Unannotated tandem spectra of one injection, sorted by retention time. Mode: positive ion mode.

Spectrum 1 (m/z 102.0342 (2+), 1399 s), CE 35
60.958  999
97.008  962
79.019  311
88.024  239
56.966  232
120.024  218
74.061  197
74.097  172
67.511  133
120.033  114
58.066  90
78.998  75
59.061  49
76.516  45

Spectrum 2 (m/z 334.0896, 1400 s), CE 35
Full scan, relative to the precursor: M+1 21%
288.057  999
306.068  718
311.074  106
286.042  105
270.048  82
329.083  59
304.053  55
169.018  49
227.001  42

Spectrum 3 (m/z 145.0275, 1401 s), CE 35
121.966  999
140.013  267
62.930  124
97.008  114
120.024  91
138.043  82
97.076  76

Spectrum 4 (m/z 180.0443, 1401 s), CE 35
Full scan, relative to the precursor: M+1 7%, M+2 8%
153.009  999
134.999  898
176.025  497
158.015  314
116.989  52

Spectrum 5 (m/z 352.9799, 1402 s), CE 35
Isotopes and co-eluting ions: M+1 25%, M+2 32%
216.005  999
192.990  969
211.000  842
234.016  638
239.021  295
326.884  271
257.935  222
81.977  189
287.034  187
89.937  173
60.982  157
66.014  149
214.824  144
149.990  141
161.941  141
109.964  132

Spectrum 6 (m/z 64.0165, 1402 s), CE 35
57.588  999
58.138  960
61.461  948

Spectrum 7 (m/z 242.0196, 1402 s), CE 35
195.988  999
213.998  770
219.004  481
218.967  406
237.015  349
212.997  190
194.987  152
151.977  121
213.989  113
210.964  79
219.030  72
192.990  69
193.990  68
236.947  64
133.967  62
234.016  60
236.968  55
174.955  53
181.003  51
212.002  48
65.931  47

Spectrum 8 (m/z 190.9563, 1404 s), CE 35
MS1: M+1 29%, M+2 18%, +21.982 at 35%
190.956  999
121.959  20
128.958  16
68.065  15

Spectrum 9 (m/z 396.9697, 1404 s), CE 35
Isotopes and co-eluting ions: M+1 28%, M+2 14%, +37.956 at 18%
216.005  999
211.000  974
192.989  860
370.899  744
234.016  550
326.886  495
239.021  476
164.051  368
382.651  364
224.070  353
139.037  337
148.875  330
51.957  298
55.028  297
60.965  291
53.065  278

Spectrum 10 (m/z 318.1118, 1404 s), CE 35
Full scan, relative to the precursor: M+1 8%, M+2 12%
313.106  999
290.090  741
295.096  637
248.044  436
254.033  211
270.064  208
272.080  161
230.033  131
288.074  118
272.044  118
219.017  94
268.048  82
286.059  77
201.007  76
318.112  67
219.086  50

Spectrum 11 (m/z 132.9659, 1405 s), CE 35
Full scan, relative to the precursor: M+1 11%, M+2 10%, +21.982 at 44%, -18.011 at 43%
72.081  999
132.966  277
88.022  267
69.043  249
128.842  210
93.860  207
50.910  187

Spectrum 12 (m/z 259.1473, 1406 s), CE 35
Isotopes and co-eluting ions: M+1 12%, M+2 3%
212.989  999
212.976  709
235.992  634
209.968  391
236.004  296
253.981  268
210.965  188
230.943  179
164.976  168
91.080  160
83.985  158
58.956  150
64.992  139

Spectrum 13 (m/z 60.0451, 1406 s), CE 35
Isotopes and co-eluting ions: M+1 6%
60.045  999
60.082  5

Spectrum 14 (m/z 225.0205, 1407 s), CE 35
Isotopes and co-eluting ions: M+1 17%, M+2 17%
176.025  999
158.015  709
153.009  641
134.999  596
179.006  95
199.042  88
181.031  68
96.081  56
202.022  42
116.989  41

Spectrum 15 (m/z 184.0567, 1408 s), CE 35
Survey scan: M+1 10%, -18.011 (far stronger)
156.008  999
161.041  872
137.997  831
117.051  569
135.062  500
179.024  487
155.007  393
118.035  387
136.046  361
179.051  361
143.030  308
161.013  295
136.997  293
161.059  174
143.048  150
100.025  126
178.023  123
160.012  88
154.010  76
178.934  73
160.923  71
120.033  65

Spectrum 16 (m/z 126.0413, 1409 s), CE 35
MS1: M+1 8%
121.015  999
101.025  646
102.022  633
120.033  585
119.036  493
103.026  434
121.036  396
84.960  141
85.052  139
100.025  137
120.015  129
103.019  88
77.026  76
118.035  72
103.005  64
92.897  60
63.916  56
86.094  54
69.890  53

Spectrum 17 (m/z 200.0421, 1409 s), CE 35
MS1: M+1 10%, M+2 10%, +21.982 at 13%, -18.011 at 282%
177.027  999
159.016  581
150.977  544
154.010  536
136.000  441
194.987  327
132.966  236
176.980  151
176.025  115
153.009  99
134.013  96
152.974  90
176.989  87
168.987  86
134.999  81
135.992  76
74.097  74
200.042  69
178.005  67
158.978  65
158.015  63
117.981  61

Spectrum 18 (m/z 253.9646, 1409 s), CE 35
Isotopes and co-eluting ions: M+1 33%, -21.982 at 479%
230.949  999
212.938  854
248.947  633
226.967  51
253.964  50
90.867  44
51.935  42
81.942  42
153.164  42

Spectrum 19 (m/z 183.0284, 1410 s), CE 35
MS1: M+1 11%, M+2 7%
155.007  999
136.996  779
178.023  464
160.012  278
136.000  43
154.010  42

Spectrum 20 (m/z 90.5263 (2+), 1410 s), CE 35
72.082  999
56.966  420
76.516  182
67.511  151
79.019  126
73.085  79
88.024  75
70.066  72

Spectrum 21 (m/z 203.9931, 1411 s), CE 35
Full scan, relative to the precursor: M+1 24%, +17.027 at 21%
154.998  999
178.014  678
173.009  345
180.909  86
136.988  61
198.920  54
196.025  52
198.989  45
180.992  44

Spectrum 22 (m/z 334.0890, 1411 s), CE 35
288.057  999
306.068  738
216.070  354
270.047  120
286.042  103
311.073  90
301.998  77
216.984  62
158.936  57
329.084  53
304.052  52
63.011  44
147.055  41
324.080  41

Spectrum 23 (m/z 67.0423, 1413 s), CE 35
67.042  999
58.107  653

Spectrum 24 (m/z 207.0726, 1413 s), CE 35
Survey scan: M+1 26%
143.030  999
198.970  573
161.041  371
100.025  347
96.908  246
72.104  239

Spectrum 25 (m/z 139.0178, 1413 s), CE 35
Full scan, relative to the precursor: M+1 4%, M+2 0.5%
56.966  999
116.002  676
134.012  533
97.992  458
98.097  194
66.978  145
101.079  145
118.066  114
90.072  113

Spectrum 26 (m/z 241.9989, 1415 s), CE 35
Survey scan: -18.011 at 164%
195.988  999
213.999  839
218.967  399
219.004  346
237.015  279
212.998  211
194.987  203
151.977  139
213.989  116
236.968  110
218.003  82
210.965  74
219.031  70
192.990  69
226.978  60
226.020  60
169.987  58
128.085  57
59.007  56
172.116  55
60.019  53
144.988  52

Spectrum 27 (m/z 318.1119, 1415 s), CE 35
313.106  999
295.096  730
290.090  721
248.044  460
254.033  238
270.064  200
272.044  163
288.075  158
230.033  133
272.080  131
268.048  89
219.017  84
318.112  67
286.059  67
201.007  61
219.085  59
277.086  42

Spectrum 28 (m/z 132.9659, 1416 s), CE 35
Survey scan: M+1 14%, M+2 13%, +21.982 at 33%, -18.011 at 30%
72.081  999
132.966  567
69.041  457
69.085  401
88.022  400
58.071  350

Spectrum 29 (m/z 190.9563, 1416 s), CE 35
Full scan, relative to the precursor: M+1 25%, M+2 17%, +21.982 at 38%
190.957  999
165.125  22
128.871  20
66.030  18
172.150  18

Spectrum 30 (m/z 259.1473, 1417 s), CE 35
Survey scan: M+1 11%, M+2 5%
209.968  999
212.988  859
212.976  836
236.005  632
235.992  602
253.979  301
58.911  259
231.000  238
226.968  236
230.933  235
147.829  217
53.059  186
172.212  185
57.893  179
118.002  171

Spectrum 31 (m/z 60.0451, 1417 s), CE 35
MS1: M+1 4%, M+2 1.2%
60.045  999

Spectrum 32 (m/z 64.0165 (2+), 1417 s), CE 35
97.783  999
52.989  802
73.853  768

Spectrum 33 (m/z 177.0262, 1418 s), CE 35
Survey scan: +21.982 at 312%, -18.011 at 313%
149.023  999
177.026  158
154.011  115
159.016  90
136.000  83
150.977  48
135.993  40

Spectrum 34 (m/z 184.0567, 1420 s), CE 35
156.008  999
161.041  987
137.997  724
117.051  552
179.024  529
135.062  500
118.035  454
136.046  411
179.051  408
155.007  396
143.030  356
136.996  271
161.013  264
161.059  243
143.049  186
178.023  104
178.934  92
100.025  86
160.923  69
138.043  69
179.069  59
119.987  58

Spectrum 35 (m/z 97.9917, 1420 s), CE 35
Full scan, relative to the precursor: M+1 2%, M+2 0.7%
56.966  999

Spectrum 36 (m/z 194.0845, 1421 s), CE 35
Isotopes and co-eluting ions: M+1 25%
194.085  999
72.081  705
135.044  345
123.011  226
171.061  85
58.066  84
141.022  59
71.074  41
189.072  36
149.060  33

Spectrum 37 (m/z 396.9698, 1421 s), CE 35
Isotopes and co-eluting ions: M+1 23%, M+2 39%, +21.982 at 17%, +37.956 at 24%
326.886  999
192.989  876
211.000  855
216.006  838
370.899  719
234.016  580
301.998  544
204.202  380
100.098  379
373.089  360
240.788  334
301.828  293
99.996  292
218.121  287

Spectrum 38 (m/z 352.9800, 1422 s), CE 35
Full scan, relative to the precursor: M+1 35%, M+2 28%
192.990  999
216.005  929
234.016  727
211.000  668
226.990  236
239.021  230
277.942  212
257.934  206
274.960  191
304.911  191
315.031  166
114.894  144

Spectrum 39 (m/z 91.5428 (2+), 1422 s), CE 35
100.025  999
80.035  633
118.035  539
73.085  245
158.631  207
66.381  192
56.726  166
51.679  165
57.963  161
107.275  154
58.061  148

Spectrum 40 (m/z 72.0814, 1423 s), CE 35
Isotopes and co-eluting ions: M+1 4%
72.081  999
55.055  188
57.058  62
56.050  8

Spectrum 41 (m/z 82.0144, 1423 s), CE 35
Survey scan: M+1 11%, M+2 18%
71.030  999
80.035  275
82.014  53

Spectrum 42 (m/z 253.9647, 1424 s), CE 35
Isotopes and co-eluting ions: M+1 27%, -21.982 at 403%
230.949  999
212.938  889
248.947  483
214.869  280
214.856  173
253.964  80
118.836  43
54.029  40

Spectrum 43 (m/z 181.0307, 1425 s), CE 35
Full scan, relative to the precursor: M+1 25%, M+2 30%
153.009  999
134.999  935
176.025  501
158.015  319
116.989  54

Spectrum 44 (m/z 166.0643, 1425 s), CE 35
143.030  999
100.025  801
118.035  489
161.041  314
120.014  291
120.033  233
102.022  215
82.014  151
138.025  99
161.059  90
138.043  86
102.004  64

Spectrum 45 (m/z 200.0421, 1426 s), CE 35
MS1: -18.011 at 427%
177.026  999
150.977  556
154.010  512
136.000  405
159.016  359
194.987  236
132.966  204
168.987  131
176.025  128
176.980  122
153.009  120
152.974  99
200.043  88
134.999  79
135.992  66
99.971  59
176.989  52
151.978  49
176.951  45
181.976  44
134.014  43
71.918  41

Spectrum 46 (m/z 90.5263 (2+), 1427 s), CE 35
72.081  999
56.966  479
76.516  202
79.019  145
67.511  121
88.023  115
73.085  72
85.521  61
70.066  45

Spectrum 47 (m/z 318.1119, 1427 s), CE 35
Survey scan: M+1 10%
313.107  999
290.090  772
295.096  750
248.044  423
254.033  290
270.064  178
272.080  172
288.075  158
272.044  153
230.033  136
268.049  109
219.017  94
286.058  74
318.112  65
219.079  53
201.007  49

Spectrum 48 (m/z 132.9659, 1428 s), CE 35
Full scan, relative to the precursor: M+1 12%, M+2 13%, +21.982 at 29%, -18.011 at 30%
72.081  999
132.966  482
88.022  381
72.090  351
130.925  340
80.024  287
117.899  283
64.983  270

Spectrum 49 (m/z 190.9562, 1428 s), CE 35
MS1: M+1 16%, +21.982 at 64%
190.956  999
172.946  23
53.050  22
169.918  20
95.053  19
58.998  17
102.136  17
62.942  16

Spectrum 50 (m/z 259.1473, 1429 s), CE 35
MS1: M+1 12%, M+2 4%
212.989  999
212.976  801
235.992  675
236.004  449
209.968  367
146.813  307
63.915  261
194.978  261
226.962  254
54.006  251
54.894  237
63.953  236
67.051  234
105.853  219
169.808  215

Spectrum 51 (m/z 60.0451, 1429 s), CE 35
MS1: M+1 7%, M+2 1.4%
60.045  999

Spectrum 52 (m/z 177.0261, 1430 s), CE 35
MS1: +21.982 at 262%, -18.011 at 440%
149.023  999
177.026  219
154.010  138
136.000  97
159.016  78
121.029  57
135.992  51
140.953  49
76.892  45
80.029  44
128.085  41

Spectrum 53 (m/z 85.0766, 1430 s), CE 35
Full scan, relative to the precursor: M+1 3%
85.077  999
58.066  198
68.050  102
68.025  9
68.023  8

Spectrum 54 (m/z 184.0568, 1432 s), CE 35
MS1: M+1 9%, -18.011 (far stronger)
156.008  999
137.997  847
161.041  793
117.051  554
135.062  529
179.024  471
136.046  430
118.035  404
155.007  396
136.996  359
179.051  347
143.030  309
161.013  289
161.059  186
143.049  150
138.043  104
100.025  84
178.934  75
179.069  72
160.923  65
160.012  64
119.988  62

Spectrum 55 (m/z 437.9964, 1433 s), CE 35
274.960  999
222.098  335
270.048  330
271.708  327
430.214  323
217.872  281
79.093  278
395.729  270
238.240  269
91.009  266
158.891  262
53.017  257
374.657  252

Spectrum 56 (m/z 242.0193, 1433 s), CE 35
195.988  999
213.998  715
218.967  472
219.004  408
237.015  322
213.989  222
194.987  184
212.998  151
151.977  118
172.116  87
231.999  84
236.967  72
219.032  69
193.990  64
76.886  63
182.003  59
67.056  53

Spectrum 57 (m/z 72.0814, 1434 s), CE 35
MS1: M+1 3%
72.081  999
55.055  200
57.058  63
53.039  8

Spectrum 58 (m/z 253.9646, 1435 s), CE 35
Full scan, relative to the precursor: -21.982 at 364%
212.938  999
230.949  873
248.947  477
223.246  94
253.964  73
82.042  58
163.114  53
90.090  53
82.006  51
68.919  49

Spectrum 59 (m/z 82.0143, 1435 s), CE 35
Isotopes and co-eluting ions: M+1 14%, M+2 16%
71.030  999
80.035  266
82.014  44

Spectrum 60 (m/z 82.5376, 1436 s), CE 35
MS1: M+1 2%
71.030  999
80.035  233

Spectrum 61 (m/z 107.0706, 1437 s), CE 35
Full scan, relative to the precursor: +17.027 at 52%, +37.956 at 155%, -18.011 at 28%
91.055  999
105.070  390
59.028  366
51.076  334

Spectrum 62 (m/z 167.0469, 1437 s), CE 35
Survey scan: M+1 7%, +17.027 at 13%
145.028  999
102.022  807
120.033  675
163.038  383
122.012  316
140.022  147
84.012  52

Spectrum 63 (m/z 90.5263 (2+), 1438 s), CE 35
72.081  999
56.966  605
67.511  284
76.516  246
79.019  216
88.024  137
73.085  117
60.045  73
85.521  58
70.066  50
58.505  46
72.045  45

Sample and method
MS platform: Q Exactive
Study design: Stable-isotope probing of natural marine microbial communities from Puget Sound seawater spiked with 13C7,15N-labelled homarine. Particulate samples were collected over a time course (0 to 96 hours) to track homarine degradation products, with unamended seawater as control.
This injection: treatment: 13C7,15N-labelled homarine; dose: 90 nM; setting: Puget Sound seawater, 8 m depth, summer; method: HILIC positive mode DDA; material: marine particulate matter on filter; time: 12 hours; latitude and longitude as deposited: 48.15 N, 123.01 W
Project: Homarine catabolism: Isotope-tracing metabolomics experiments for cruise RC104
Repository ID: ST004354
